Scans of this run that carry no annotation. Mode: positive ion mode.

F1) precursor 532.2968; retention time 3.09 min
mz,intensity
117.0678,3
119.0854,100
120.0896,35
133.0648,19
134.0697,6
135.0799,4
236.1525,4
238.1612,3
244.1046,3
261.1127,2
263.1258,16
264.1306,11
307.1158,6
308.1217,7
397.2027,9
398.2006,21
411.1762,5
412.1829,12

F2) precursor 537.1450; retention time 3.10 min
mz,intensity
104.1061,9
120.0916,3
135.0675,2
152.0894,7
211.0191,4
269.1365,40
281.0413,12
371.1137,5
372.9330,8
372.9481,16
378.1548,3
403.2116,100
416.0435,11
416.9537,6
481.1599,9

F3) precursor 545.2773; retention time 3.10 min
mz,intensity
165.0289,3
183.0426,15
229.0023,38
321.2393,5
361.0903,3
379.1059,5
379.1274,2
435.1687,100
545.2783,35

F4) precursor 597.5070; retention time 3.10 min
mz,intensity
219.1750,5
269.1339,13
269.1503,4
281.2424,6
299.2544,3
301.2088,4
319.2276,4
403.2064,26
403.3641,3
526.4620,7
537.2773,100
544.4778,13
555.2929,21
562.4854,46
579.4899,14
580.3648,3
580.4942,18
597.5120,9

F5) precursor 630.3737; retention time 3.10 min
mz,intensity
100.1124,14
119.0832,6
133.0628,4
263.1269,3
279.1257,1
307.1212,5
350.1749,3
362.1016,2
371.1001,2
397.1958,5
397.2087,2
411.1640,2
411.1889,3
531.2709,60
532.2798,2
630.3741,100

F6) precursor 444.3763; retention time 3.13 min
mz,intensity
59.0626,15
59.0735,3
165.1715,2
310.2229,4
323.2189,13
323.2296,3
323.2466,3
324.2291,100
328.2251,5
341.2570,5
342.2390,33
360.2477,2
363.3640,5
384.2535,19
402.2719,7
427.3121,7

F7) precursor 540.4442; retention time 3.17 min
mz,intensity
155.1045,8
251.1995,23
281.0470,9
323.2158,13
327.2007,40
372.9642,10
375.3502,10
400.9807,30
400.9944,17
444.2662,32
469.3992,21
480.2448,14
481.1964,8
487.4043,23
487.4233,20
505.0789,26
505.4299,100
523.4310,95

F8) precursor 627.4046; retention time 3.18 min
mz,intensity
219.1721,100
281.2419,8
283.1101,16
433.3890,25
434.3911,22
434.4121,10
567.3610,11
567.3902,8
592.4559,23
610.4037,6

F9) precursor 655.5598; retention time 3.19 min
mz,intensity
337.0363,2
371.2289,2
525.1881,3
526.1764,7
581.2348,3
581.2463,3
582.2440,36
582.2803,3
595.4046,3
638.3096,100

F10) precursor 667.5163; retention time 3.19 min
mz,intensity
309.2082,19
323.2245,32
327.2196,8
341.2346,14
359.2543,1
383.2462,6
401.2526,1
401.2813,1
607.4926,28
625.4968,2
625.5177,3
649.5107,1
665.3563,1
667.5112,100

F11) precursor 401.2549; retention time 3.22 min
mz,intensity
145.1036,6
289.0712,65
301.1362,19
323.2291,100
325.2851,9
341.2439,28
383.2437,12
383.2941,7
401.2570,29

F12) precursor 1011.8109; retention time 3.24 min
mz,intensity
309.2094,4
383.2457,3
635.4942,3
653.5024,4
667.5179,100
685.5267,5
727.5384,14
951.7837,2
1011.8104,99

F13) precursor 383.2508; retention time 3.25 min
mz,intensity
323.2250,100
341.2354,47
359.2432,5
383.2534,50

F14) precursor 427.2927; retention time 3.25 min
mz,intensity
101.0063,6
175.0443,46
307.2449,100
307.2618,34
324.3183,6
325.2479,28
325.2626,40
367.2738,66
368.3080,37
369.2945,19
371.1819,19
371.1948,47
385.2747,13
392.3562,25

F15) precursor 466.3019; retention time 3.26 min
mz,intensity
175.0995,9
179.0146,3
239.1399,3
393.0693,59
403.3593,13
406.2360,11
431.2450,18
431.2624,100
431.3532,5
449.2526,7
449.2704,37
466.3073,14

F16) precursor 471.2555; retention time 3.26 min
mz,intensity
323.2187,5
370.2743,5
411.3145,3
413.2729,7
436.3860,27
454.4012,4
469.7353,2
471.2549,100

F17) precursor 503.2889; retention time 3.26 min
mz,intensity
309.2084,32
323.2245,92
327.2197,12
341.2349,44
359.2377,4
383.2451,53
401.2550,13
443.2643,100
461.2762,6
503.2842,3

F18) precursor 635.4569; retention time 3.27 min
mz,intensity
59.0620,2
350.2980,3
351.3098,25
355.2116,12
355.2327,14
373.2212,11
582.4611,6
635.4505,100

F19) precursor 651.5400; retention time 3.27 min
mz,intensity
59.0634,3
59.0737,2
367.2825,39
399.2959,22
555.4103,9
591.4625,6
651.5302,100

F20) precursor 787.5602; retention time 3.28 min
mz,intensity
184.0735,3
309.2085,18
327.2142,3
383.2484,13
401.2580,8
443.2664,90
461.2815,4
607.4924,7
635.4763,8
653.4988,10
667.5176,29
667.5441,8
668.5297,3
685.3428,2
727.4609,3
727.5223,13
727.5457,24
787.5588,100

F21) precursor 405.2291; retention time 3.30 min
mz,intensity
59.0634,30
79.0575,21
95.0892,23
108.0874,8
109.1096,91
149.0154,39
327.2827,100
352.2586,30
369.2612,30
370.2688,61
387.2711,47
387.3988,16
388.3272,47

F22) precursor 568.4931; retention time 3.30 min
mz,intensity
95.0906,3
131.0904,5
219.2062,5
265.2133,6
279.2354,12
283.2337,3
361.3387,4
417.3686,7
479.4210,6
487.4410,10
497.4349,26
505.4578,3
515.4407,52
532.4745,4
533.4551,100
551.4146,3
551.4648,62
568.4903,39

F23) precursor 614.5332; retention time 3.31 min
mz,intensity
175.1482,5
235.2310,7
245.2258,19
263.2344,33
279.2389,5
280.2398,5
281.2478,100
297.2403,6
299.2583,63
315.2494,6
317.2665,94
419.4006,7
459.0137,5
561.4949,23
563.0656,8
579.1055,9
579.5039,52
597.5021,48

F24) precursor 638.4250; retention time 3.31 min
mz,intensity
59.0637,13
184.0771,1
356.2139,1
582.2169,2
582.2454,1
582.2679,1
621.3101,5
638.4244,100

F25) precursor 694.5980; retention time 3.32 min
mz,intensity
184.0692,8
350.3037,98
367.2867,6
579.5282,100
677.5388,6
694.6004,9

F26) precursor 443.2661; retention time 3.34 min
mz,intensity
59.0657,4
172.9406,6
172.9819,2
256.9990,3
309.2099,45
323.2237,100
324.2164,4
327.2103,4
327.2253,22
341.2357,34
383.2509,30
401.2787,15
443.2660,49

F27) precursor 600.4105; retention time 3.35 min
mz,intensity
89.0581,4
204.1471,6
219.1716,42
220.1761,72
221.1819,37
222.1891,4
267.2642,9
299.1328,9
320.2363,5
415.2500,22
529.5059,23
540.2469,9
547.5019,47
547.5141,19
549.0148,9
583.3981,10
583.5191,13
600.4031,100

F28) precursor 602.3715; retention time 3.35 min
mz,intensity
166.0259,8
166.0423,8
177.1072,25
219.1688,28
321.2625,46
353.2799,24
384.1735,100
384.1900,25
481.2090,42
482.2166,91
500.2242,86
542.2383,45
543.2658,45

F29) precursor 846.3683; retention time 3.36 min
mz,intensity
119.0874,4
133.0636,2
263.1242,4
279.1201,7
397.2021,3
551.2368,21
561.1982,5
623.1936,5
695.2603,4
695.2785,2
829.2896,2
829.3404,100
846.3713,78

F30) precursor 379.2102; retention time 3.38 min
mz,intensity
98.9727,6
101.0621,7
149.0226,36
154.9316,10
172.9415,16
196.9466,12
214.9530,100
232.9652,32
249.0749,7
256.9630,26
256.9976,16
258.9429,14
258.9653,19
275.0117,23
276.9576,9
319.1577,10
337.0160,6
361.3548,17

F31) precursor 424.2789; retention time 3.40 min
mz,intensity
57.0766,10
88.1132,10
105.0733,12
133.0862,26
149.0268,55
232.0093,8
237.1556,34
239.1474,91
256.9636,11
323.2289,26
341.2186,16
389.3438,32
389.3767,10
406.2404,10
407.3309,54
407.3460,35
407.3789,16
424.2732,100

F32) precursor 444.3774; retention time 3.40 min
mz,intensity
59.0619,28
172.9498,4
175.9140,3
175.9196,3
177.1624,4
185.1139,4
235.9709,3
253.9881,4
277.2188,6
315.1820,5
324.2352,25
342.2432,5
358.0319,4
381.3734,8
384.2498,7
409.3489,12
427.3784,11
444.3792,100

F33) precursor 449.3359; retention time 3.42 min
mz,intensity
59.0627,100
149.0428,3
256.9646,2
258.9628,9
431.3289,22

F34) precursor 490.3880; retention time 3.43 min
mz,intensity
100.1133,47
135.0781,7
313.2651,25
371.2314,9
371.2456,17
393.3215,3
455.3313,47
455.3832,6
473.3447,7
490.3856,100

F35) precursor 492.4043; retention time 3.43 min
mz,intensity
60.0844,2
102.1278,100
251.0487,15
307.1088,26
363.1718,64
419.2352,53
473.7901,9
475.2949,87
475.3720,7
492.3996,72

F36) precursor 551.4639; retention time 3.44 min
mz,intensity
317.1095,15
385.0869,22
431.1516,17
431.2609,69
447.3429,6
449.2599,12
491.2348,41
491.2624,27
491.2993,18
497.4586,49
509.2487,25
515.0203,13
515.4431,48
533.4431,100
533.4667,40
534.3373,19
534.4471,47
534.4777,6

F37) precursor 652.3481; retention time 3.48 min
mz,intensity
88.1126,100
635.2937,65

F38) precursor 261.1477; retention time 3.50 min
mz,intensity
98.9760,100
99.9799,22
117.9894,11
140.0006,22
141.0002,9
141.0136,9
141.0370,9
159.0020,9
159.0281,32
159.0545,6
159.9954,11
160.0384,18
177.0028,6
178.0092,10
200.0249,7
201.0251,10
220.0931,11
261.1467,12

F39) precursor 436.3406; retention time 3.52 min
mz,intensity
57.0719,6
113.1352,11
149.0237,69
166.0549,6
167.0330,17
256.9567,5
279.1578,19
391.2844,100
391.3382,7
401.3449,20
419.3556,37
436.3365,72

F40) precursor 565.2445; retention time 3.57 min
mz,intensity
184.0722,2
215.1419,6
223.0482,8
223.0621,6
241.0626,8
279.1211,8
357.0032,7
358.9152,3
444.8662,6
453.1178,9
467.1355,3
478.9828,3
505.3109,2
509.1820,38
509.2079,10
529.4734,2
547.4680,8
565.2478,100

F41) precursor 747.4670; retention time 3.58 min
mz,intensity
177.0914,11
184.0746,4
219.1748,4
276.1005,15
400.1350,4
413.2604,8
414.2663,18
438.2053,8
506.1906,57
544.2496,5
562.2523,50
600.2840,9
618.3185,100
674.3775,43
689.4189,4
729.5222,16
730.4294,10
747.4701,61

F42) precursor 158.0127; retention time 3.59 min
mz,intensity
54.9905,6
98.9788,100
115.0566,5
143.0756,9

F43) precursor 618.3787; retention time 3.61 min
mz,intensity
88.1135,24
228.2657,2
411.3100,3
425.3154,2
500.1526,2
531.2886,1
559.1651,2
577.1848,1
583.4219,4
618.3761,100

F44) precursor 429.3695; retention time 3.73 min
mz,intensity
88.1136,8
132.1409,9
165.0930,100
205.1197,47
376.3640,24
383.3293,48
411.2212,66

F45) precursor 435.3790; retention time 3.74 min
mz,intensity
59.0617,28
119.0373,16
212.0712,100
362.1892,62
400.3311,14
417.3725,22
418.2371,74
418.2602,30

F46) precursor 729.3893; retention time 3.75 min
mz,intensity
59.0607,6
369.2440,2
729.3990,100

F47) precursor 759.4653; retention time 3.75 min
mz,intensity
163.1118,4
184.0741,9
217.1570,12
219.1731,59
220.0979,9
260.1617,6
266.9789,4
306.1063,12
401.1986,24
468.2026,5
468.2260,13
524.2735,51
630.3116,17
655.2395,4
686.3751,14
742.4320,4
742.4668,4
759.4736,100

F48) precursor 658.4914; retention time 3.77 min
mz,intensity
133.0618,2
177.0896,25
197.1349,1
221.1244,2
459.2875,5
556.1246,2
598.4189,7
658.4863,100

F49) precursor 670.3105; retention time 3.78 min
mz,intensity
329.0936,5
409.0636,3
485.1097,4
541.1539,11
597.2171,25
653.2806,100
653.3699,6
670.3039,20

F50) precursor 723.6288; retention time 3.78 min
mz,intensity
88.1131,5
364.3360,2
365.3231,100
414.2749,5
621.3804,5
663.4020,5
663.4827,9
706.4364,5
723.6202,51

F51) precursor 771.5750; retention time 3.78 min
mz,intensity
184.0723,3
381.2923,5
413.2648,100
711.3798,3
753.5104,6
771.5765,26

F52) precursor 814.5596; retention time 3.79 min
mz,intensity
184.0725,19
185.0705,1
644.4224,3
778.5281,5
796.5442,33
814.5530,100

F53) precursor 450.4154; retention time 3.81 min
mz,intensity
59.0625,48
60.0649,3
89.0587,9
133.0841,7
149.0222,3
151.0961,19
285.2765,2
347.3167,100
369.2650,3
415.3576,19
433.1534,6
433.3275,2
433.3850,50
450.4145,43

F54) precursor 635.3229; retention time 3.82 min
mz,intensity
215.1456,4
219.1735,5
245.1336,3
279.1173,4
297.1309,4
305.0465,3
355.2214,2
361.0982,4
408.9167,2
417.1646,2
467.1380,6
484.9515,2
523.1961,16
579.2635,22
597.4097,2
618.1922,2
626.9811,2
635.3229,100

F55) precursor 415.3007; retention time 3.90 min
mz,intensity
98.9742,12
119.0840,32
173.0436,8
189.0137,8
234.8968,9
256.9738,57
302.1412,10
312.8947,31
397.2951,100
398.3073,24
398.3354,59

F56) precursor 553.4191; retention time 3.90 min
mz,intensity
59.0634,17
183.1361,2
493.2387,5
493.3551,23
517.4664,21
553.4123,100

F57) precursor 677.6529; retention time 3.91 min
mz,intensity
319.1962,5
336.3297,2
342.3359,100
431.1563,5
558.1707,8
615.1905,5
616.1664,6
616.1913,7
617.1753,99
617.2991,7
617.3873,5
617.4323,27
677.6434,15

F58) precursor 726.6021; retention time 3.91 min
mz,intensity
113.1335,4
149.0220,26
167.0374,10
261.1434,4
279.1597,6
279.1785,3
335.1310,3
335.2241,5
335.2538,4
336.1317,3
342.3301,6
391.2847,100
397.2890,6
398.2932,11
416.3071,10
624.4368,3
708.3776,8

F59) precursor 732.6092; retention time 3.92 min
mz,intensity
155.0321,2
173.0404,3
184.0691,7
285.1672,13
342.3387,3
397.2910,100
415.3066,24
732.6039,49

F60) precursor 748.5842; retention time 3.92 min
mz,intensity
184.0718,4
301.1388,3
358.3083,15
413.2650,100
563.2472,3
706.3527,2
731.4437,2
748.5895,24

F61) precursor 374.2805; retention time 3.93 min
mz,intensity
88.1131,4
93.0734,1
98.9793,3
115.0366,5
131.0892,2
163.0756,4
213.1667,4
283.2589,1
339.2076,1
339.2258,1
339.2544,1
339.3194,1
357.1224,6
357.2880,10
357.3141,18
357.3486,4
374.2816,100

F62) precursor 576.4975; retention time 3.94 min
mz,intensity
95.0855,3
109.1019,3
123.1178,3
137.1343,3
151.1498,3
161.1312,2
187.1497,3
209.1551,4
279.2308,71
375.3205,3
413.2685,2
447.3427,4
479.0796,6
520.1153,5
523.4490,6
541.4624,10
559.4711,100
576.4940,97

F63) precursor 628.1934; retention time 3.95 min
mz,intensity
207.0306,4
223.0621,21
225.0441,3
241.0750,3
266.9969,13
268.9785,3
281.0504,16
285.0078,5
297.0829,8
299.0644,3
341.0168,14
355.0689,74
371.1002,100
429.0871,12
445.1172,26
593.1593,9
611.1677,6
628.1901,61

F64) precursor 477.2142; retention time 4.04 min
mz,intensity
117.0128,10
147.0182,6
165.0290,13
183.0394,18
229.0012,75
256.9619,6
294.9488,5
361.1043,6
374.9243,6
379.1046,10
391.2964,7
417.1607,47
417.3799,6
435.1693,100
442.3229,6
459.3496,9
460.1489,11
477.2166,71

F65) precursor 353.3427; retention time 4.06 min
mz,intensity
55.0577,3
67.0550,3
81.0707,6
83.0855,3
95.0873,5
109.1022,3
123.1164,4
133.0995,3
149.1345,4
161.1315,5
165.1623,3
189.1660,3
203.1765,3
235.2090,3
301.2908,14
319.2975,44
319.3396,3
336.3258,100

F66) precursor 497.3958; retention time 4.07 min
mz,intensity
59.0632,37
104.1100,4
134.0900,1
177.1145,4
184.0694,6
256.9599,7
283.1765,17
284.1737,12
332.8804,8
332.9301,17
395.1320,2
441.2371,9
462.3924,4
479.3068,2
480.3969,14
480.4167,7
497.4005,100

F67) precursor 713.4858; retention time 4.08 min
mz,intensity
163.1148,9
219.1781,27
323.1101,6
323.1798,1
413.2639,7
416.1411,10
472.2083,19
521.2149,2
528.2618,22
528.2813,7
528.3060,3
530.4639,4
584.3151,8
584.3543,3
653.3813,5
713.4844,100

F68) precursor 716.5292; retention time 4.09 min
mz,intensity
133.0620,2
149.0247,6
167.0311,2
177.0901,19
219.1749,1
279.1596,3
326.2776,2
326.3422,20
391.2833,22
391.3102,3
503.2814,7
614.1686,2
614.1940,3
645.4650,1
656.4442,1
699.3482,1
699.3893,6
716.5292,100

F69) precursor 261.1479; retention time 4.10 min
mz,intensity
96.9592,5
98.9755,100
99.0782,7
99.9798,22
140.0014,15
141.0087,13
158.0133,9
158.9952,16
159.0315,9
160.0001,12
160.0369,4
200.0259,3
201.0322,5
201.0668,10

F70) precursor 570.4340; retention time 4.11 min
mz,intensity
133.0655,7
133.0896,2
177.0903,54
237.2258,4
255.2344,3
363.3609,1
371.2097,12
489.4565,9
517.4465,5
517.4660,5
535.3540,4
535.4662,8
535.4961,1
553.4811,10
570.4404,100

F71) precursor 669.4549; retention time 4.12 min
mz,intensity
219.1742,100
279.0935,29
413.2681,6
565.2617,3
596.3628,12
596.3842,15
669.4550,51

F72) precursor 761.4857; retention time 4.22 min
mz,intensity
179.1056,4
219.1737,80
688.3879,3
744.4542,11
761.4805,100

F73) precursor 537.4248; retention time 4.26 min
mz,intensity
59.0629,17
281.0513,4
282.0515,6
327.9608,1
337.2070,3
372.9428,5
375.2896,2
416.0397,2
417.1591,4
417.2864,13
433.2651,2
435.1726,2
435.3040,4
451.2982,4
477.3238,12
504.1036,4
520.1369,2
537.4219,100

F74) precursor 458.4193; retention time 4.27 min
mz,intensity
88.1146,97
173.0432,23
174.0467,10
285.1682,32
398.2904,100
416.3069,28
458.4204,93

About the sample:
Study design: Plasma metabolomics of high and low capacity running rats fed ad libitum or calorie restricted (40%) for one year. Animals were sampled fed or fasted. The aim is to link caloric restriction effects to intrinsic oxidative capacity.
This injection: run type: pooled QC; method: reversed phase LC-QTOF
Data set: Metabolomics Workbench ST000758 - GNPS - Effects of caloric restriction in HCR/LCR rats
